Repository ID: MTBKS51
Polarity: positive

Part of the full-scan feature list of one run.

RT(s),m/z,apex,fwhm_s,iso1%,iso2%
97,820.009,3.2e1,4,-,-
97,850.019,1.1e2,13,47,-
97,849.014,8.3e1,10,-,-
97,332.996,7.5e1,4,-,-
97,752.037,5.1e1,10,-,-
97,318.040,4.8e1,4,-,-
97,484.973,3.3e1,15,-,-
98,386.934,9.7e1,19,-,-
98,870.956,4.8e1,4,-,-
98,444.963,4.1e1,6,-,-
98,348.049,1.2e2,18,-,-
98,363.006,9.9e1,6,37,-
98,803.036,8.4e1,9,-,-
98,735.028,8.3e1,8,-,-
98,832.998,6.6e1,9,54,67
98,831.990,6.1e1,9,-,-
98,753.036,4.7e1,16,54,-
99,357.982,6.6e1,14,-,-
99,445.961,6.5e1,11,-,-
99,314.947,5.6e1,5,-,-
99,311.100,5.5e1,4,-,-
99,737.061,4.6e1,8,-,-
99,387.941,1.0e2,21,-,-
99,314.951,5.4e1,6,-,-
99,442.964,3.6e1,3,-,-
100,294.100,3.5e1,5,-,-
100,228.010,3.4e1,4,-,-
101,228.971,7.5e1,5,-,-
101,256.967,4.2e1,5,-,-
107,130.048,4.6e1,4,-,-
109,102.013,3.5e1,4,-,-
110,322.105,5.3e1,3,-,-
111,482.088,4.6e1,5,-,-
113,484.105,9.7e1,3,-,-
113,613.144,9.0e1,3,-,-
113,308.082,8.8e1,4,-,-
113,312.129,7.6e1,4,-,-
113,101.024,5.7e1,3,-,-
113,355.070,4.5e1,4,-,-
113,136.079,4.5e1,3,-,-
113,130.050,3.7e1,6,-,-
113,165.057,8.7e1,3,-,-
113,189.000,3.7e1,3,-,-
113,217.951,3.4e1,5,-,-
115,102.014,4.1e1,20,-,-
117,241.156,3.7e1,10,-,-
118,265.085,1.4e2,3,-,-
118,372.109,9.1e1,3,-,-
118,160.080,5.7e1,3,-,-
118,425.024,5.6e1,4,-,-
120,138.094,7.9e1,2,-,-
123,152.060,3.3e1,2,-,-
125,377.015,5.4e1,4,-,-
125,162.059,5.0e1,2,-,-
127,130.969,7.7e1,31,-,-
128,186.961,5.7e1,3,-,-
128,128.953,5.9e1,31,-,-
129,186.958,6.5e1,5,-,-
130,158.004,8.8e1,25,-,-
130,342.139,6.8e1,2,-,-
130,186.955,5.3e1,3,-,-
131,130.010,3.9e1,26,-,-
131,113.965,1.3e2,31,-,-
133,721.053,1.3e2,6,-,-
133,1064.127,7.7e1,5,51,-
133,1466.117,6.0e1,3,131,98
133,412.000,5.2e1,6,-,-
133,851.071,4.8e1,4,-,-
133,478.043,3.9e1,4,-,-
133,127.041,3.3e1,5,-,-
133,317.005,3.1e1,4,-,-
134,1096.084,1.5e2,4,54,38
134,1042.169,1.5e2,2,-,-
134,1120.128,1.3e2,3,-,-
134,1413.216,1.2e2,3,-,-
134,931.037,8.5e1,3,54,-
134,1415.210,8.3e1,2,-,-
134,1224.111,7.5e1,3,-,-
134,145.052,6.8e1,4,-,-
134,1788.261,5.8e1,2,-,-
134,1546.074,5.2e1,2,-,-
134,1494.155,5.0e1,3,-,-
134,276.091,4.7e1,4,-,-
134,1866.224,4.3e1,3,-,-
134,764.115,4.2e1,4,-,-
134,1137.158,3.7e1,3,-,-
134,1304.066,3.7e1,4,-,-
134,1174.043,3.2e1,3,-,-
134,689.081,1.5e2,4,-,-
134,1144.083,1.0e2,4,-,-
134,132.380,8.8e1,2,-,-
134,1093.088,8.0e1,4,-,-
134,705.084,6.8e1,4,-,-
134,1786.243,5.1e1,3,-,-
134,456.146,5.1e1,4,-,-
134,1548.097,3.9e1,3,-,-
134,671.124,3.7e1,3,-,-
134,1430.223,3.2e1,4,-,-
135,720.048,1.1e2,3,-,-
135,332.052,7.0e1,3,-,-
